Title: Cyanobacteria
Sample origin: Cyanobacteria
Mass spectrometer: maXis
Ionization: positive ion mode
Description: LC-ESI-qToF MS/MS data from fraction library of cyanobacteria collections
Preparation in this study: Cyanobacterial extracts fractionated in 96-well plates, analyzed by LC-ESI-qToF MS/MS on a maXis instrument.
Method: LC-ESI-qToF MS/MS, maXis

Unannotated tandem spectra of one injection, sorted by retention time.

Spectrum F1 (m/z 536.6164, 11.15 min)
| m/z | rel. int. |
|---|---|
| 536.6104 | 100 |
| 534.3185 | 18 |
| 534.4523 | 13 |
| 264.2617 | 13 |
| 437.2440 | 12 |
| 146.1221 | 12 |
| 518.5112 | 11 |
| 520.5679 | 11 |
| 478.5283 | 11 |
| 135.1202 | 10 |
| 263.2586 | 9 |
| 282.2664 | 9 |
| 284.2929 | 9 |
| 534.5723 | 9 |
| 449.7836 | 9 |
| 520.6433 | 8 |
| 320.1296 | 8 |
| 363.3355 | 8 |
| 444.3344 | 8 |
| 480.5373 | 8 |
| 532.8613 | 8 |
| 171.1090 | 8 |

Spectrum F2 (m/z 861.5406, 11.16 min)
| m/z | rel. int. |
|---|---|
| 793.5380 | 100 |
| 794.5482 | 54 |
| 795.5555 | 41 |
| 815.5132 | 21 |
| 796.5551 | 19 |
| 859.5834 | 12 |
| 495.5663 | 11 |
| 816.5295 | 11 |
| 782.5673 | 10 |
| 859.5269 | 9 |
| 539.3193 | 9 |
| 537.2978 | 8 |
| 817.3624 | 8 |
| 494.5724 | 8 |
| 857.6942 | 8 |
| 727.5039 | 7 |
| 349.1936 | 7 |
| 347.2550 | 7 |
| 517.2205 | 7 |
| 720.4944 | 7 |
| 563.2961 | 6 |
| 715.5670 | 6 |

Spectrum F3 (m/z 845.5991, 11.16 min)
| m/z | rel. int. |
|---|---|
| 845.5943 | 100 |
| 147.0811 | 14 |
| 842.5969 | 14 |
| 461.2387 | 14 |
| 548.2853 | 13 |
| 494.5614 | 12 |
| 842.6865 | 12 |
| 843.7109 | 11 |
| 217.0483 | 10 |
| 462.2361 | 10 |
| 699.3801 | 10 |
| 164.9183 | 9 |
| 624.5410 | 9 |
| 382.2817 | 9 |
| 521.2792 | 9 |
| 515.8907 | 9 |
| 647.3956 | 9 |
| 510.5671 | 8 |
| 842.5481 | 8 |
| 158.9645 | 8 |
| 309.2110 | 8 |
| 433.2292 | 8 |

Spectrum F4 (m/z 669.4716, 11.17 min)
| m/z | rel. int. |
|---|---|
| 669.4650 | 100 |
| 226.9475 | 12 |
| 667.4917 | 10 |
| 666.9982 | 7 |
| 362.9213 | 5 |
| 430.9111 | 4 |
| 666.8329 | 4 |
| 666.4841 | 4 |
| 666.4448 | 3 |
| 667.3965 | 3 |
| 650.6516 | 3 |
| 495.5761 | 3 |
| 333.2770 | 3 |
| 337.8303 | 3 |
| 624.3232 | 3 |
| 628.4124 | 3 |
| 648.4705 | 3 |
| 667.2852 | 3 |
| 313.1680 | 3 |
| 498.8918 | 3 |
| 639.6170 | 3 |
| 473.3495 | 3 |

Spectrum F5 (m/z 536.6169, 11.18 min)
| m/z | rel. int. |
|---|---|
| 256.2573 | 100 |
| 521.5159 | 92 |
| 282.3095 | 89 |
| 494.5643 | 79 |
| 281.2681 | 75 |
| 518.4940 | 75 |
| 446.1955 | 71 |
| 265.9608 | 64 |
| 371.1530 | 63 |
| 446.3468 | 63 |
| 471.8059 | 63 |
| 211.1463 | 61 |
| 242.2859 | 61 |
| 533.8181 | 61 |
| 149.0598 | 60 |
| 218.0790 | 60 |
| 235.1708 | 60 |
| 448.7761 | 60 |
| 533.3350 | 60 |
| 270.3159 | 58 |
| 533.4182 | 58 |
| 534.3415 | 57 |

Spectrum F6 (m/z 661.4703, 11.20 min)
| m/z | rel. int. |
|---|---|
| 661.4640 | 100 |
| 349.1953 | 39 |
| 350.1986 | 22 |
| 313.2625 | 15 |
| 405.2266 | 14 |
| 351.2130 | 12 |
| 252.8744 | 12 |
| 388.8711 | 10 |
| 658.4637 | 10 |
| 658.5056 | 9 |
| 313.2070 | 9 |
| 659.4778 | 9 |
| 305.1830 | 9 |
| 659.3958 | 8 |
| 515.7519 | 8 |
| 658.5643 | 8 |
| 224.0562 | 7 |
| 244.0550 | 7 |
| 408.2262 | 7 |
| 146.1273 | 7 |
| 231.1294 | 7 |
| 249.1961 | 7 |

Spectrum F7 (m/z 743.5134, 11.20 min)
| m/z | rel. int. |
|---|---|
| 743.5058 | 100 |
| 632.3829 | 6 |
| 430.9219 | 5 |
| 740.7596 | 4 |
| 741.4927 | 4 |
| 472.8975 | 4 |
| 483.2690 | 4 |
| 741.6201 | 3 |
| 379.0947 | 3 |
| 470.3152 | 3 |
| 485.3274 | 3 |
| 388.8554 | 3 |
| 741.3672 | 3 |
| 123.1199 | 3 |
| 175.9514 | 3 |
| 494.5608 | 3 |
| 740.6440 | 3 |
| 261.1095 | 3 |
| 557.3195 | 3 |
| 583.3774 | 3 |
| 605.4154 | 3 |
| 202.0478 | 3 |

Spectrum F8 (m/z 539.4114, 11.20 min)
| m/z | rel. int. |
|---|---|
| 539.4040 | 100 |
| 536.6140 | 69 |
| 537.6109 | 45 |
| 520.5552 | 18 |
| 284.1700 | 12 |
| 522.5246 | 10 |
| 537.4819 | 9 |
| 213.0303 | 9 |
| 536.5026 | 9 |
| 137.1378 | 8 |
| 256.2632 | 8 |
| 285.3314 | 8 |
| 394.4283 | 8 |
| 327.1944 | 7 |
| 427.0926 | 7 |
| 519.5190 | 7 |
| 184.8843 | 7 |
| 263.2431 | 7 |
| 490.3383 | 7 |
| 518.4853 | 7 |
| 492.5489 | 7 |
| 278.2758 | 7 |

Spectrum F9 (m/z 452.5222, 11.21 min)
| m/z | rel. int. |
|---|---|
| 452.5164 | 100 |
| 256.3148 | 11 |
| 200.8671 | 9 |
| 295.1601 | 9 |
| 226.9536 | 9 |
| 254.2829 | 9 |
| 450.2279 | 8 |
| 95.0864 | 8 |
| 437.4892 | 8 |
| 450.2652 | 8 |
| 228.2641 | 7 |
| 438.4694 | 7 |
| 258.2845 | 7 |
| 371.1660 | 7 |
| 417.9539 | 7 |
| 450.3673 | 7 |
| 450.4982 | 5 |

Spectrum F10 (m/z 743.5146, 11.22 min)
| m/z | rel. int. |
|---|---|
| 743.5062 | 100 |
| 631.3806 | 2 |
| 632.3953 | 2 |
| 433.2575 | 1 |
| 725.4927 | 1 |
| 226.9459 | 1 |
| 741.8591 | 1 |
| 741.5521 | 1 |
| 523.5819 | 1 |
| 726.4951 | 1 |
| 741.2034 | 1 |
| 522.5942 | 1 |
| 380.3859 | 1 |
| 741.4952 | 1 |
| 251.1413 | 1 |
| 300.3005 | 1 |
| 200.8613 | 1 |
| 235.1306 | 1 |
| 348.9265 | 1 |
| 391.2134 | 1 |
| 445.3352 | 1 |
| 394.1910 | 1 |

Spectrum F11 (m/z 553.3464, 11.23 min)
| m/z | rel. int. |
|---|---|
| 497.2775 | 100 |
| 498.2810 | 32 |
| 550.6282 | 32 |
| 441.2136 | 23 |
| 492.5518 | 17 |
| 534.5164 | 12 |
| 551.6239 | 12 |
| 264.2724 | 10 |
| 499.2840 | 9 |
| 550.4846 | 8 |
| 551.4793 | 7 |
| 508.5473 | 6 |
| 442.2211 | 6 |
| 550.9947 | 5 |
| 550.5438 | 5 |
| 551.3560 | 5 |
| 172.1261 | 5 |
| 494.5586 | 5 |
| 149.1328 | 5 |
| 493.5537 | 5 |
| 511.3049 | 5 |
| 135.1385 | 5 |

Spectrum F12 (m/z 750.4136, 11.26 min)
| m/z | rel. int. |
|---|---|
| 709.3769 | 100 |
| 710.3878 | 51 |
| 711.3777 | 48 |
| 747.8417 | 20 |
| 712.3809 | 18 |
| 747.4941 | 15 |
| 746.8478 | 14 |
| 495.5680 | 13 |
| 226.9500 | 8 |
| 494.5687 | 8 |
| 713.3858 | 8 |
| 231.1868 | 7 |
| 746.5178 | 7 |
| 748.5078 | 7 |
| 748.8507 | 6 |
| 686.3876 | 6 |
| 495.3525 | 6 |
| 384.4372 | 6 |
| 675.0293 | 6 |
| 695.3872 | 6 |
| 709.4752 | 6 |
| 213.1319 | 5 |

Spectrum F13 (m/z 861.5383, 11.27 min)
| m/z | rel. int. |
|---|---|
| 793.5412 | 100 |
| 794.5483 | 41 |
| 795.5529 | 27 |
| 537.3009 | 13 |
| 560.4762 | 11 |
| 341.2054 | 9 |
| 796.5621 | 9 |
| 410.2309 | 8 |
| 488.1503 | 8 |
| 859.5380 | 8 |
| 783.9891 | 8 |
| 795.6561 | 7 |
| 815.5095 | 7 |
| 515.0513 | 7 |
| 582.3730 | 7 |
| 495.5623 | 7 |
| 687.4332 | 7 |
| 754.4225 | 7 |
| 345.8997 | 7 |
| 398.4778 | 7 |
| 469.3515 | 7 |
| 725.1829 | 7 |

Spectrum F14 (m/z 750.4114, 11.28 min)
| m/z | rel. int. |
|---|---|
| 709.3825 | 100 |
| 711.3827 | 58 |
| 710.3807 | 54 |
| 746.8439 | 22 |
| 747.8466 | 21 |
| 712.3831 | 19 |
| 693.3402 | 12 |
| 748.8497 | 12 |
| 713.3937 | 12 |
| 748.5168 | 10 |
| 695.3373 | 8 |
| 747.5632 | 7 |
| 378.9044 | 7 |
| 746.5136 | 7 |
| 747.4981 | 7 |
| 253.8768 | 6 |
| 441.2620 | 6 |
| 131.0861 | 6 |
| 389.8606 | 6 |
| 747.2624 | 6 |
| 282.8223 | 6 |
| 558.7673 | 6 |

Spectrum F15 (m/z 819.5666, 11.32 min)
| m/z | rel. int. |
|---|---|
| 819.5599 | 100 |
| 226.9470 | 19 |
| 524.3198 | 14 |
| 523.3235 | 13 |
| 815.5897 | 13 |
| 817.6804 | 11 |
| 495.5705 | 10 |
| 298.9260 | 10 |
| 301.2047 | 10 |
| 537.2969 | 9 |
| 817.4807 | 9 |
| 817.6198 | 9 |
| 817.5471 | 9 |
| 293.2484 | 9 |
| 403.2193 | 9 |
| 685.4309 | 9 |
| 251.2454 | 8 |
| 316.1936 | 8 |
| 374.1971 | 8 |
| 815.5130 | 8 |
| 213.0563 | 8 |
| 329.1771 | 8 |

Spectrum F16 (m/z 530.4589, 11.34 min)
| m/z | rel. int. |
|---|---|
| 530.4512 | 100 |
| 527.5533 | 9 |
| 226.9495 | 8 |
| 312.3272 | 6 |
| 341.3534 | 4 |
| 68.1001 | 4 |
| 369.1178 | 3 |
| 379.3971 | 3 |
| 454.3632 | 3 |
| 228.2311 | 3 |
| 461.1972 | 3 |
| 312.2041 | 3 |
| 403.1637 | 3 |
| 485.4020 | 3 |
| 528.3790 | 3 |
| 272.1188 | 3 |
| 528.4389 | 3 |
| 158.9635 | 3 |
| 262.2559 | 3 |
| 322.3635 | 3 |
| 454.5117 | 3 |
| 256.2257 | 3 |

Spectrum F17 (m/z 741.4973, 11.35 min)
| m/z | rel. int. |
|---|---|
| 741.4932 | 100 |
| 739.5148 | 18 |
| 739.6445 | 16 |
| 420.8477 | 14 |
| 237.2294 | 12 |
| 347.9164 | 12 |
| 738.5287 | 11 |
| 708.9617 | 11 |
| 447.1213 | 11 |
| 226.9528 | 10 |
| 454.2698 | 10 |
| 630.3403 | 10 |
| 304.2278 | 10 |
| 691.4050 | 10 |
| 134.0834 | 10 |
| 593.4622 | 10 |
| 617.3223 | 10 |
| 220.1030 | 9 |
| 343.1517 | 9 |
| 429.2546 | 9 |
| 436.8582 | 9 |
| 512.6157 | 9 |

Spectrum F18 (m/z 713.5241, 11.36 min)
| m/z | rel. int. |
|---|---|
| 713.5164 | 100 |
| 226.9521 | 6 |
| 711.1249 | 5 |
| 711.4793 | 4 |
| 304.1443 | 4 |
| 397.1957 | 4 |
| 165.0976 | 4 |
| 399.2330 | 4 |
| 111.0476 | 3 |
| 371.1621 | 3 |
| 644.2562 | 3 |
| 134.1202 | 3 |
| 230.1290 | 3 |
| 133.1012 | 3 |
| 428.2448 | 3 |
| 487.3241 | 3 |
| 577.5516 | 3 |
| 448.8902 | 3 |
| 298.2830 | 3 |
| 362.9343 | 3 |
| 294.9310 | 3 |
| 509.1293 | 3 |

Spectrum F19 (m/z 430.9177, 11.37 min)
| m/z | rel. int. |
|---|---|
| 226.9507 | 100 |
| 429.3124 | 16 |
| 429.3799 | 16 |
| 158.9641 | 13 |
| 428.3539 | 10 |
| 362.9177 | 10 |
| 90.9750 | 9 |
| 411.7803 | 9 |
| 153.0525 | 9 |
| 165.0873 | 9 |
| 227.9651 | 8 |
| 184.8868 | 8 |
| 154.0553 | 7 |
| 156.9888 | 7 |
| 371.0778 | 7 |
| 429.1554 | 7 |
| 163.0912 | 7 |
| 287.1293 | 6 |
| 413.2273 | 6 |
| 340.1755 | 6 |

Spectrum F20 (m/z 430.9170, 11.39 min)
| m/z | rel. int. |
|---|---|
| 226.9507 | 100 |
| 429.3730 | 18 |
| 362.9259 | 12 |
| 158.9639 | 11 |
| 429.3167 | 11 |
| 428.2966 | 7 |
| 429.1725 | 7 |
| 227.9495 | 5 |
| 153.0500 | 5 |
| 428.3353 | 5 |
| 191.1081 | 5 |
| 154.0478 | 5 |
| 427.2939 | 5 |
| 160.8901 | 4 |
| 400.2754 | 4 |
| 137.0935 | 4 |
| 165.0912 | 4 |
| 393.3143 | 4 |
| 427.4378 | 4 |
| 279.2592 | 4 |
| 295.0881 | 4 |
| 364.2509 | 4 |

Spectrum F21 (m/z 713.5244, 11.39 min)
| m/z | rel. int. |
|---|---|
| 713.5194 | 100 |
| 226.9491 | 15 |
| 494.5511 | 12 |
| 711.5251 | 12 |
| 629.6154 | 11 |
| 173.1590 | 10 |
| 410.2390 | 10 |
| 624.7511 | 10 |
| 285.1497 | 9 |
| 255.9834 | 9 |
| 633.9073 | 9 |
| 709.3480 | 9 |
| 575.1196 | 9 |
| 365.0947 | 9 |
| 101.0592 | 8 |
| 301.2185 | 8 |
| 697.6036 | 8 |
| 214.1558 | 8 |
| 271.1149 | 8 |
| 292.1928 | 8 |
| 615.8788 | 8 |
| 313.2244 | 8 |

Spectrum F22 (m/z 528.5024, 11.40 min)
| m/z | rel. int. |
|---|---|
| 526.5538 | 100 |
| 312.3237 | 44 |
| 226.9490 | 27 |
| 528.4970 | 22 |
| 525.6018 | 20 |
| 510.4865 | 20 |
| 526.2911 | 18 |
| 480.5195 | 17 |
| 512.4974 | 15 |
| 511.4824 | 14 |
| 322.3398 | 14 |
| 440.3272 | 14 |
| 341.3595 | 14 |
| 266.2818 | 14 |
| 284.2890 | 11 |
| 526.3992 | 11 |
| 313.3233 | 11 |
| 525.2847 | 10 |
| 326.3344 | 10 |
| 142.1562 | 10 |
| 240.2735 | 9 |
| 437.3530 | 9 |

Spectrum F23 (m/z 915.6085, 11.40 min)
| m/z | rel. int. |
|---|---|
| 915.5980 | 100 |
| 469.3571 | 31 |
| 494.5613 | 19 |
| 913.6057 | 17 |
| 911.6207 | 14 |
| 226.9486 | 14 |
| 515.3277 | 13 |
| 523.6049 | 11 |
| 911.5315 | 11 |
| 349.2054 | 9 |
| 535.2630 | 9 |
| 705.8117 | 8 |
| 456.1972 | 8 |
| 779.5098 | 8 |
| 439.1356 | 8 |
| 159.1129 | 8 |
| 362.9251 | 8 |
| 501.1273 | 8 |
| 541.3255 | 8 |
| 617.0054 | 7 |
| 663.4147 | 7 |
| 538.3200 | 7 |

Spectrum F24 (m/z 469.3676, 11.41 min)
| m/z | rel. int. |
|---|---|
| 469.3664 | 100 |
| 466.5307 | 45 |
| 467.5422 | 26 |
| 466.3155 | 10 |
| 466.8188 | 7 |
| 265.9539 | 7 |
| 333.0920 | 7 |
| 467.7929 | 6 |
| 452.4434 | 6 |
| 195.1432 | 6 |
| 341.8698 | 6 |
| 242.2520 | 5 |
| 342.2122 | 5 |
| 405.3283 | 5 |
| 352.8111 | 5 |
| 453.8075 | 5 |
| 221.0398 | 5 |
| 256.2702 | 5 |
| 333.1647 | 5 |
| 438.3027 | 5 |
| 444.1509 | 4 |
| 463.3279 | 4 |

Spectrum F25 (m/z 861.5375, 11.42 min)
| m/z | rel. int. |
|---|---|
| 793.5392 | 100 |
| 794.5472 | 55 |
| 795.5419 | 45 |
| 226.9510 | 24 |
| 859.6191 | 22 |
| 723.5068 | 20 |
| 538.3035 | 15 |
| 724.4921 | 15 |
| 537.3041 | 15 |
| 726.5204 | 14 |
| 858.6954 | 14 |
| 497.3014 | 13 |
| 204.0555 | 13 |
| 859.5425 | 13 |
| 265.9624 | 13 |
| 742.6295 | 11 |
| 725.5211 | 11 |
| 533.0188 | 10 |
| 858.5242 | 10 |
| 341.0865 | 10 |
| 430.9178 | 10 |
| 458.3508 | 10 |

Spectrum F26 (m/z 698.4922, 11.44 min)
| m/z | rel. int. |
|---|---|
| 698.4874 | 100 |
| 226.9521 | 46 |
| 430.9140 | 40 |
| 566.8930 | 26 |
| 158.9654 | 21 |
| 696.5399 | 20 |
| 634.8619 | 13 |
| 498.9022 | 12 |
| 564.4979 | 11 |
| 575.5066 | 11 |
| 374.8790 | 9 |
| 695.5277 | 9 |
| 289.1360 | 9 |
| 498.9559 | 8 |
| 557.5027 | 8 |
| 696.4591 | 8 |
| 525.8889 | 8 |
| 633.4167 | 8 |
| 669.9721 | 8 |
| 201.0984 | 7 |
| 264.1383 | 7 |
| 363.9284 | 7 |

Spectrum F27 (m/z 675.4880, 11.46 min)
| m/z | rel. int. |
|---|---|
| 419.2392 | 100 |
| 363.2088 | 76 |
| 672.4835 | 68 |
| 673.5079 | 51 |
| 364.2153 | 44 |
| 594.4947 | 34 |
| 349.0863 | 33 |
| 631.5294 | 33 |
| 263.2494 | 32 |
| 200.9482 | 32 |
| 280.2677 | 32 |
| 262.2601 | 31 |
| 557.4413 | 31 |
| 400.3470 | 31 |
| 629.4955 | 31 |
| 647.1232 | 30 |
| 640.4478 | 29 |
| 466.5503 | 29 |
| 143.1021 | 28 |
| 449.3329 | 28 |
| 189.1187 | 26 |
| 217.1015 | 26 |

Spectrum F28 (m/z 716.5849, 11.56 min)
| m/z | rel. int. |
|---|---|
| 716.5766 | 100 |
| 713.5028 | 10 |
| 430.9120 | 5 |
| 446.8947 | 5 |
| 515.9097 | 5 |
| 443.9174 | 5 |
| 712.5067 | 5 |
| 243.9460 | 5 |
| 657.5159 | 5 |
| 714.3975 | 4 |
| 200.9431 | 4 |
| 235.1349 | 4 |
| 236.1261 | 4 |
| 681.8872 | 4 |
| 665.0508 | 4 |
| 697.5352 | 4 |
| 520.3607 | 4 |
| 373.3078 | 4 |
| 491.2418 | 4 |
| 713.6211 | 4 |
| 242.0010 | 4 |
| 439.3405 | 4 |

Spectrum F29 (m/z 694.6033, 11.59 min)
| m/z | rel. int. |
|---|---|
| 226.9527 | 100 |
| 691.7913 | 86 |
| 676.5850 | 84 |
| 420.8800 | 66 |
| 691.4606 | 65 |
| 691.5072 | 63 |
| 672.8124 | 62 |
| 467.3241 | 59 |
| 252.8724 | 53 |
| 692.4473 | 53 |
| 284.1154 | 42 |
| 181.1392 | 41 |
| 214.1469 | 41 |
| 338.3131 | 41 |
| 312.0735 | 41 |
| 250.2462 | 39 |
| 301.2149 | 39 |
| 339.3242 | 39 |
| 357.1639 | 39 |
| 284.8170 | 38 |
| 308.2602 | 38 |
| 325.1812 | 38 |

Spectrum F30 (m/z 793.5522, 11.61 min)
| m/z | rel. int. |
|---|---|
| 793.5428 | 100 |
| 723.4967 | 24 |
| 724.5040 | 15 |
| 497.3090 | 13 |
| 537.3055 | 12 |
| 725.5046 | 11 |
| 498.3079 | 11 |
| 226.9484 | 8 |
| 233.2222 | 8 |
| 320.8570 | 7 |
| 791.6152 | 7 |
| 430.9051 | 7 |
| 632.4900 | 6 |
| 538.3027 | 6 |
| 791.5503 | 6 |
| 539.3098 | 6 |
| 299.0808 | 5 |
| 498.3645 | 5 |
| 510.5625 | 5 |
| 757.0264 | 5 |
| 146.1223 | 5 |
| 319.2264 | 5 |

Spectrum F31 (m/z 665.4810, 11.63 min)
| m/z | rel. int. |
|---|---|
| 665.4739 | 100 |
| 468.3204 | 24 |
| 594.5079 | 23 |
| 226.9509 | 20 |
| 362.9236 | 18 |
| 495.2563 | 14 |
| 204.1063 | 14 |
| 595.5067 | 14 |
| 430.9171 | 14 |
| 311.2985 | 13 |
| 586.4832 | 13 |
| 663.4534 | 13 |
| 663.7374 | 12 |
| 294.9410 | 12 |
| 662.4835 | 11 |
| 147.0451 | 11 |
| 469.3269 | 11 |
| 662.4323 | 11 |
| 586.2789 | 10 |
| 620.9066 | 10 |
| 216.0675 | 9 |
| 460.8633 | 9 |

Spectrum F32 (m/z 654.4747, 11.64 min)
| m/z | rel. int. |
|---|---|
| 586.4778 | 100 |
| 587.4824 | 54 |
| 397.2242 | 18 |
| 608.4507 | 12 |
| 226.9479 | 11 |
| 418.9794 | 10 |
| 588.4763 | 8 |
| 383.2478 | 8 |
| 174.0662 | 8 |
| 319.3152 | 8 |
| 589.4730 | 8 |
| 373.2428 | 7 |
| 582.4207 | 7 |
| 373.2120 | 7 |
| 200.9571 | 7 |
| 320.2583 | 7 |
| 342.2449 | 7 |
| 355.2371 | 7 |
| 559.4963 | 7 |
| 594.4187 | 7 |
| 315.1150 | 7 |
| 423.3003 | 7 |

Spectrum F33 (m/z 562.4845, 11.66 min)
| m/z | rel. int. |
|---|---|
| 562.4808 | 100 |
| 546.4877 | 65 |
| 262.2499 | 51 |
| 529.4808 | 23 |
| 560.4946 | 23 |
| 547.4926 | 22 |
| 528.4858 | 18 |
| 226.9533 | 17 |
| 266.2495 | 17 |
| 280.2544 | 16 |
| 430.9122 | 11 |
| 108.0817 | 11 |
| 510.4715 | 11 |
| 158.9656 | 11 |
| 263.2528 | 10 |
| 362.9250 | 9 |
| 559.3730 | 9 |
| 516.4629 | 9 |
| 498.4686 | 8 |
| 525.6605 | 8 |
| 290.2604 | 8 |
| 471.4810 | 8 |

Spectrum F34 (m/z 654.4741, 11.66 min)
| m/z | rel. int. |
|---|---|
| 586.4791 | 100 |
| 587.4866 | 53 |
| 608.4662 | 17 |
| 588.4877 | 12 |
| 589.4908 | 10 |
| 609.4620 | 8 |
| 243.1758 | 8 |
| 652.5080 | 8 |
| 520.6035 | 8 |
| 295.1805 | 7 |
| 309.3271 | 7 |
| 630.1050 | 7 |
| 211.0625 | 7 |
| 181.1232 | 7 |
| 314.1938 | 7 |
| 329.1193 | 7 |
| 641.4607 | 7 |
| 200.9572 | 6 |
| 155.0647 | 6 |
| 211.1492 | 6 |
| 550.3923 | 6 |
| 646.3642 | 6 |

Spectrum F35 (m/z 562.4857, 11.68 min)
| m/z | rel. int. |
|---|---|
| 546.4865 | 100 |
| 362.9224 | 50 |
| 547.4895 | 50 |
| 430.9098 | 44 |
| 528.4742 | 41 |
| 262.2504 | 35 |
| 226.9503 | 33 |
| 560.4980 | 31 |
| 559.3810 | 22 |
| 158.9611 | 21 |
| 559.5118 | 19 |
| 510.4652 | 17 |
| 529.4742 | 16 |
| 558.5549 | 16 |
| 548.4796 | 15 |
| 108.0853 | 14 |
| 547.1980 | 14 |
| 119.1010 | 14 |
| 330.8484 | 14 |
| 559.5835 | 14 |
| 559.4769 | 13 |
| 219.2235 | 12 |

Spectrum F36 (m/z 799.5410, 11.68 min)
| m/z | rel. int. |
|---|---|
| 799.5295 | 100 |
| 497.3063 | 48 |
| 796.5471 | 21 |
| 226.9490 | 15 |
| 543.2920 | 15 |
| 795.5516 | 14 |
| 362.9137 | 13 |
| 498.8997 | 11 |
| 797.6432 | 11 |
| 665.4762 | 11 |
| 684.5915 | 10 |
| 172.1468 | 9 |
| 319.1976 | 9 |
| 113.1354 | 9 |
| 782.9297 | 9 |
| 753.5363 | 9 |
| 709.4531 | 8 |
| 277.1543 | 8 |
| 146.1198 | 8 |
| 243.9333 | 8 |
| 343.1510 | 8 |
| 472.3450 | 8 |

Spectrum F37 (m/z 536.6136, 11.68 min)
| m/z | rel. int. |
|---|---|
| 536.6118 | 100 |
| 522.4832 | 11 |
| 534.5696 | 11 |
| 264.2602 | 11 |
| 495.5311 | 10 |
| 256.2642 | 8 |
| 479.5348 | 7 |
| 283.3175 | 7 |
| 318.7889 | 7 |
| 494.9932 | 7 |
| 226.9578 | 7 |
| 331.1837 | 7 |
| 401.2152 | 7 |
| 322.3378 | 7 |
| 337.2486 | 7 |
| 453.7940 | 7 |
| 175.1469 | 6 |
| 362.9262 | 6 |
| 533.5463 | 6 |
| 244.2038 | 6 |
| 248.2290 | 6 |
| 290.7858 | 6 |

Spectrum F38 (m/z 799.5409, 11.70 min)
| m/z | rel. int. |
|---|---|
| 799.5319 | 100 |
| 497.3073 | 13 |
| 543.2917 | 10 |
| 797.5571 | 9 |
| 796.5461 | 9 |
| 362.9245 | 8 |
| 226.9501 | 7 |
| 498.3113 | 5 |
| 564.4938 | 5 |
| 498.8998 | 4 |
| 430.9126 | 4 |
| 795.5355 | 4 |
| 566.8809 | 4 |
| 796.4688 | 3 |
| 239.2377 | 3 |
| 518.5068 | 3 |
| 544.2919 | 3 |
| 511.5470 | 3 |
| 147.1463 | 3 |
| 216.9428 | 3 |
| 444.2925 | 3 |
| 513.5700 | 3 |

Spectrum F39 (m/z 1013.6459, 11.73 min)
| m/z | rel. int. |
|---|---|
| 1013.6382 | 100 |
| 226.9521 | 31 |
| 1011.6187 | 15 |
| 362.9182 | 14 |
| 897.5978 | 13 |
| 340.9870 | 12 |
| 523.6545 | 11 |
| 232.1045 | 10 |
| 366.1638 | 10 |
| 216.9255 | 10 |
| 373.1083 | 10 |
| 120.0978 | 9 |
| 363.9395 | 9 |
| 1009.6285 | 9 |
| 289.0816 | 8 |
| 404.9153 | 8 |
| 494.5288 | 8 |
| 791.5070 | 8 |
| 852.4564 | 8 |
| 412.3133 | 8 |
| 773.6696 | 8 |
| 898.6051 | 8 |

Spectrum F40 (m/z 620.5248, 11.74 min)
| m/z | rel. int. |
|---|---|
| 620.5200 | 100 |
| 550.4750 | 23 |
| 617.4116 | 11 |
| 340.3617 | 10 |
| 418.3320 | 9 |
| 618.4621 | 9 |
| 287.1168 | 7 |
| 275.1141 | 7 |
| 184.9653 | 6 |
| 473.3191 | 6 |
| 108.0481 | 6 |
| 351.1604 | 6 |
| 443.3121 | 6 |
| 618.5117 | 6 |
| 203.0105 | 5 |
| 383.1933 | 5 |
| 451.3219 | 5 |
| 253.1953 | 5 |
| 282.3471 | 5 |
| 380.1840 | 5 |
| 530.4667 | 5 |
| 617.8747 | 5 |

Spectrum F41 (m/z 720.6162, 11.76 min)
| m/z | rel. int. |
|---|---|
| 720.6119 | 100 |
| 718.8146 | 50 |
| 717.5283 | 17 |
| 226.9495 | 16 |
| 447.9065 | 16 |
| 446.4437 | 12 |
| 362.9254 | 12 |
| 465.5279 | 12 |
| 685.4196 | 11 |
| 718.5869 | 11 |
| 158.9587 | 10 |
| 168.0745 | 10 |
| 108.9478 | 10 |
| 175.0391 | 10 |
| 329.1843 | 9 |
| 584.4110 | 9 |
| 173.0883 | 9 |
| 301.0631 | 9 |
| 370.2578 | 9 |
| 497.3477 | 9 |
| 464.2406 | 9 |
| 465.2867 | 9 |

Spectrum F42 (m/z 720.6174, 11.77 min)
| m/z | rel. int. |
|---|---|
| 720.6094 | 100 |
| 718.8161 | 37 |
| 718.5867 | 30 |
| 226.9506 | 17 |
| 322.2062 | 10 |
| 158.9680 | 10 |
| 186.1393 | 10 |
| 466.5035 | 9 |
| 673.1284 | 9 |
| 716.7992 | 9 |
| 98.9913 | 8 |
| 135.0438 | 8 |
| 362.9231 | 8 |
| 657.4111 | 8 |
| 273.1473 | 8 |
| 521.2170 | 8 |
| 656.3196 | 8 |
| 447.2560 | 8 |
| 717.3428 | 8 |
| 200.9546 | 7 |
| 298.1251 | 7 |
| 479.7711 | 7 |

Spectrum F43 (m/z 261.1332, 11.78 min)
| m/z | rel. int. |
|---|---|
| 261.1298 | 100 |
| 174.8576 | 6 |
| 259.1136 | 6 |
| 258.9950 | 6 |
| 201.0844 | 6 |
| 188.9848 | 6 |
| 182.1184 | 5 |
| 259.0175 | 5 |

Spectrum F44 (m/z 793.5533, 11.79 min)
| m/z | rel. int. |
|---|---|
| 539.3159 | 100 |
| 540.3283 | 63 |
| 497.3085 | 62 |
| 523.3195 | 49 |
| 791.5226 | 48 |
| 136.1097 | 47 |
| 789.6096 | 47 |
| 323.2072 | 45 |
| 425.3055 | 41 |
| 322.2455 | 40 |
| 789.8851 | 39 |
| 722.6775 | 38 |
| 185.1523 | 37 |
| 201.0787 | 37 |
| 510.5541 | 37 |
| 235.1405 | 36 |
| 129.0299 | 35 |
| 158.9629 | 35 |
| 274.1745 | 35 |
| 396.3833 | 35 |
| 537.2949 | 35 |
| 791.6821 | 35 |

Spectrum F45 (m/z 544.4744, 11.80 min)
| m/z | rel. int. |
|---|---|
| 544.4724 | 100 |
| 542.5065 | 11 |
| 226.9503 | 10 |
| 308.2887 | 9 |
| 371.2467 | 9 |
| 111.0456 | 9 |
| 238.0885 | 9 |
| 410.8603 | 7 |
| 222.2191 | 7 |
| 289.1598 | 7 |
| 497.2860 | 7 |
| 158.9725 | 7 |
| 541.4510 | 7 |
| 305.1797 | 7 |
| 467.5185 | 6 |
| 433.0067 | 6 |
| 503.5097 | 6 |
| 502.4608 | 6 |
| 535.6089 | 6 |
| 264.1545 | 6 |
| 502.4995 | 6 |
| 506.3225 | 6 |

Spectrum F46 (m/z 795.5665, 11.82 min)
| m/z | rel. int. |
|---|---|
| 795.5600 | 100 |
| 539.3192 | 14 |
| 793.5424 | 11 |
| 497.3090 | 10 |
| 540.3193 | 4 |
| 498.3110 | 4 |
| 226.9527 | 3 |
| 726.5227 | 3 |
| 239.2337 | 3 |
| 793.6580 | 2 |
| 537.2977 | 2 |
| 313.2629 | 2 |
| 730.6331 | 2 |
| 132.9933 | 2 |
| 379.8972 | 2 |
| 218.0821 | 2 |
| 460.3213 | 2 |
| 660.8853 | 2 |
| 763.9969 | 2 |
| 260.0850 | 2 |
| 322.2466 | 2 |
| 356.2933 | 2 |

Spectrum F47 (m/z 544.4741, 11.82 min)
| m/z | rel. int. |
|---|---|
| 544.4671 | 100 |
| 542.5156 | 15 |
| 541.3233 | 10 |
| 510.8462 | 10 |
| 336.9386 | 9 |
| 391.9658 | 9 |
| 462.3688 | 9 |
| 215.0392 | 8 |
| 215.1210 | 8 |
| 333.3318 | 8 |
| 478.2769 | 8 |
| 511.8498 | 8 |
| 405.8492 | 8 |
| 385.1713 | 7 |
| 405.0959 | 7 |
| 541.2640 | 7 |
| 284.2936 | 7 |
| 226.9460 | 6 |
| 524.4933 | 6 |
| 177.0513 | 6 |
| 542.4414 | 6 |
| 502.4942 | 6 |

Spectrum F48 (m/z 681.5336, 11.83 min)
| m/z | rel. int. |
|---|---|
| 681.5292 | 100 |
| 679.4557 | 8 |
| 544.4700 | 8 |
| 547.2874 | 8 |
| 545.4843 | 8 |
| 663.4475 | 8 |
| 678.4705 | 8 |
| 298.2899 | 7 |
| 252.2749 | 7 |
| 264.2644 | 6 |
| 303.1906 | 6 |
| 403.2594 | 6 |
| 228.9600 | 6 |
| 300.3006 | 6 |
| 63.9273 | 6 |
| 488.7883 | 6 |
| 495.2469 | 6 |
| 532.4721 | 5 |
| 582.9257 | 5 |
| 191.1770 | 5 |
| 226.9452 | 5 |
| 559.5345 | 5 |

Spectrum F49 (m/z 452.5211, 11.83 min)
| m/z | rel. int. |
|---|---|
| 452.5180 | 100 |
| 180.9948 | 8 |
| 435.2208 | 7 |
| 226.2480 | 7 |
| 413.2681 | 6 |
| 229.2724 | 6 |
| 244.9232 | 6 |
| 250.8797 | 6 |
| 324.3710 | 6 |
| 386.2305 | 6 |
| 84.9197 | 6 |
| 142.0804 | 6 |
| 450.8489 | 5 |
| 226.9490 | 5 |
| 368.8539 | 5 |
| 387.2755 | 5 |

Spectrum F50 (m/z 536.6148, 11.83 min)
| m/z | rel. int. |
|---|---|
| 536.6081 | 100 |
| 533.4775 | 27 |
| 494.5289 | 25 |
| 534.5640 | 18 |
| 284.2987 | 18 |
| 264.3129 | 11 |
| 479.5399 | 11 |
| 282.2719 | 11 |
| 492.2483 | 11 |
| 226.9520 | 10 |
| 495.5254 | 10 |
| 492.2836 | 10 |
| 533.8310 | 10 |
| 145.1042 | 10 |
| 240.2613 | 10 |
| 158.1129 | 9 |
| 256.2543 | 9 |
| 264.2691 | 9 |
| 469.7974 | 9 |
| 444.3774 | 9 |
| 270.3152 | 9 |
| 493.5498 | 9 |

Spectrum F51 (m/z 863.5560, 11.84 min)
| m/z | rel. int. |
|---|---|
| 795.5579 | 100 |
| 796.5563 | 69 |
| 797.5640 | 35 |
| 226.9479 | 17 |
| 510.5539 | 17 |
| 818.5449 | 15 |
| 817.5405 | 14 |
| 859.5219 | 14 |
| 539.3074 | 14 |
| 860.7091 | 13 |
| 796.6295 | 12 |
| 860.6644 | 12 |
| 779.5546 | 11 |
| 497.3125 | 11 |
| 863.5604 | 11 |
| 596.8411 | 10 |
| 299.0741 | 10 |
| 860.1093 | 10 |
| 860.8915 | 10 |
| 299.1361 | 10 |
| 518.3358 | 10 |
| 861.5305 | 9 |

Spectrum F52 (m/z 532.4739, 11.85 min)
| m/z | rel. int. |
|---|---|
| 532.4675 | 100 |
| 226.9511 | 13 |
| 530.5236 | 8 |
| 158.9582 | 6 |
| 318.7904 | 5 |
| 529.3799 | 5 |
| 430.9135 | 4 |
| 452.0158 | 4 |
| 284.3170 | 4 |
| 352.1795 | 4 |
| 363.1542 | 4 |
| 211.1493 | 3 |
| 242.1280 | 3 |
| 135.1131 | 3 |
| 529.3075 | 3 |
| 529.8141 | 3 |
| 136.1096 | 3 |
| 169.9892 | 3 |
| 530.4003 | 3 |
| 294.8934 | 3 |
| 399.1774 | 3 |
| 465.9746 | 3 |

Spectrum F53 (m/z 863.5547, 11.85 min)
| m/z | rel. int. |
|---|---|
| 795.5596 | 100 |
| 796.5604 | 62 |
| 226.9539 | 18 |
| 797.5598 | 17 |
| 817.5168 | 16 |
| 797.6142 | 16 |
| 539.3118 | 13 |
| 537.3008 | 13 |
| 859.5446 | 12 |
| 793.5354 | 11 |
| 793.5504 | 10 |
| 158.9709 | 10 |
| 216.9198 | 10 |
| 377.2601 | 10 |
| 817.5803 | 10 |
| 538.3048 | 9 |
| 860.2491 | 9 |
| 369.2055 | 9 |
| 121.8512 | 9 |
| 265.1418 | 9 |
| 860.6356 | 9 |
| 343.2362 | 8 |

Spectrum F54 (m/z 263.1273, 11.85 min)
| m/z | rel. int. |
|---|---|
| 261.1283 | 100 |
| 263.1250 | 63 |
| 162.0940 | 7 |
| 207.8741 | 7 |
| 72.0986 | 6 |
| 175.1814 | 6 |
| 259.2127 | 5 |
| 183.8277 | 5 |
| 261.0198 | 5 |
| 239.8573 | 4 |

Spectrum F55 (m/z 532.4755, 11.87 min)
| m/z | rel. int. |
|---|---|
| 532.4698 | 100 |
| 226.9503 | 10 |
| 530.5243 | 3 |
| 158.9626 | 3 |
| 227.9551 | 3 |
| 529.5457 | 3 |
| 529.3690 | 2 |
| 529.3347 | 2 |
| 529.4023 | 2 |
| 310.3392 | 2 |
| 385.2178 | 2 |
| 517.5430 | 1 |
| 432.8239 | 1 |
| 277.1379 | 1 |
| 529.2709 | 1 |
| 292.3322 | 1 |
| 514.5137 | 1 |
| 228.2368 | 1 |
| 270.3060 | 1 |
| 284.2933 | 1 |
| 362.9295 | 1 |
| 135.0875 | 1 |

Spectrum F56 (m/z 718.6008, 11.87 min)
| m/z | rel. int. |
|---|---|
| 718.5901 | 100 |
| 716.5798 | 20 |
| 649.5299 | 11 |
| 552.9113 | 9 |
| 479.5830 | 8 |
| 272.7031 | 8 |
| 467.2983 | 8 |
| 674.5532 | 8 |
| 703.6769 | 8 |
| 272.2005 | 8 |
| 326.2120 | 8 |
| 578.3214 | 8 |
| 158.9673 | 8 |
| 373.2620 | 8 |
| 265.2550 | 7 |
| 484.4109 | 7 |
| 222.2217 | 7 |
| 314.9525 | 7 |
| 320.2333 | 7 |
| 387.2986 | 7 |
| 443.2743 | 7 |
| 516.5154 | 7 |

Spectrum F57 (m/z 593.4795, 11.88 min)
| m/z | rel. int. |
|---|---|
| 593.4710 | 100 |
| 590.4467 | 14 |
| 464.5159 | 10 |
| 589.4103 | 10 |
| 252.8754 | 9 |
| 254.2873 | 9 |
| 591.4520 | 9 |
| 270.8789 | 9 |
| 591.4869 | 9 |
| 534.5970 | 9 |
| 396.0777 | 8 |
| 264.2350 | 8 |
| 311.3041 | 8 |
| 462.2699 | 8 |
| 149.1254 | 8 |
| 324.8906 | 8 |
| 284.2933 | 8 |
| 456.8402 | 7 |
| 578.9677 | 7 |
| 591.6205 | 7 |
| 506.5859 | 7 |
| 563.3630 | 7 |

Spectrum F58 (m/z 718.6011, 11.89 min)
| m/z | rel. int. |
|---|---|
| 718.5934 | 100 |
| 716.8115 | 7 |
| 214.1581 | 6 |
| 716.5815 | 5 |
| 226.9499 | 5 |
| 715.5683 | 4 |
| 510.5580 | 4 |
| 340.2781 | 4 |
| 584.4673 | 3 |
| 494.5741 | 3 |
| 373.3072 | 3 |
| 446.9022 | 3 |
| 649.4893 | 3 |
| 716.6422 | 3 |
| 585.4726 | 3 |
| 269.7272 | 3 |
| 330.2390 | 3 |
| 115.1127 | 2 |
| 563.4198 | 2 |
| 715.6107 | 2 |
| 343.1439 | 2 |
| 363.9395 | 2 |

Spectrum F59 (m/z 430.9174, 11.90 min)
| m/z | rel. int. |
|---|---|
| 226.9510 | 100 |
| 158.9644 | 34 |
| 429.3256 | 19 |
| 228.9680 | 10 |
| 233.1122 | 8 |
| 226.8199 | 8 |
| 429.2471 | 8 |
| 124.9861 | 7 |
| 362.9282 | 7 |
| 90.9760 | 7 |
| 277.0817 | 7 |
| 312.2935 | 7 |
| 297.0913 | 7 |
| 305.0819 | 7 |
| 371.2309 | 7 |
| 330.9667 | 7 |
| 294.9445 | 6 |
| 428.2271 | 6 |
| 429.1619 | 6 |
| 429.1923 | 6 |

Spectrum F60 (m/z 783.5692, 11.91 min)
| m/z | rel. int. |
|---|---|
| 783.5575 | 100 |
| 718.5941 | 87 |
| 695.5104 | 37 |
| 122.0945 | 21 |
| 124.0867 | 19 |
| 226.9503 | 13 |
| 696.5137 | 11 |
| 271.1280 | 11 |
| 712.9725 | 10 |
| 199.1304 | 10 |
| 227.0928 | 10 |
| 780.5213 | 10 |
| 257.1086 | 9 |
| 498.4133 | 9 |
| 615.4984 | 9 |
| 647.5991 | 9 |
| 374.1778 | 9 |
| 523.6091 | 9 |
| 414.7699 | 9 |
| 649.3323 | 9 |
| 371.1581 | 8 |
| 453.7859 | 8 |

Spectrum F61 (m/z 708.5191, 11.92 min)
| m/z | rel. int. |
|---|---|
| 495.2641 | 100 |
| 663.4572 | 64 |
| 708.5112 | 49 |
| 496.2675 | 41 |
| 551.3317 | 40 |
| 439.2000 | 39 |
| 664.4569 | 32 |
| 706.7277 | 19 |
| 608.3893 | 17 |
| 552.3295 | 15 |
| 607.3904 | 15 |
| 705.4641 | 15 |
| 705.6282 | 13 |
| 705.5844 | 13 |
| 497.2634 | 12 |
| 483.3102 | 11 |
| 666.4683 | 11 |
| 494.5600 | 10 |
| 704.5839 | 10 |
| 706.7936 | 10 |
| 706.4722 | 10 |
| 706.5788 | 10 |

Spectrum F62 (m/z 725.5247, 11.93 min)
| m/z | rel. int. |
|---|---|
| 685.4348 | 100 |
| 686.4391 | 49 |
| 725.5159 | 21 |
| 687.4403 | 9 |
| 723.5746 | 2 |

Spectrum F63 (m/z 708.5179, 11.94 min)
| m/z | rel. int. |
|---|---|
| 495.2633 | 100 |
| 708.5087 | 53 |
| 663.4488 | 52 |
| 551.3276 | 34 |
| 496.2702 | 34 |
| 664.4544 | 32 |
| 552.3291 | 24 |
| 439.2014 | 23 |
| 607.3878 | 17 |
| 383.1377 | 10 |
| 440.2018 | 9 |
| 665.4619 | 7 |
| 705.4609 | 5 |
| 497.2774 | 5 |
| 553.3334 | 5 |
| 706.7267 | 5 |
| 663.1425 | 4 |
| 608.3929 | 3 |
| 373.2503 | 3 |
| 287.1121 | 3 |
| 706.0859 | 3 |
| 441.2001 | 3 |
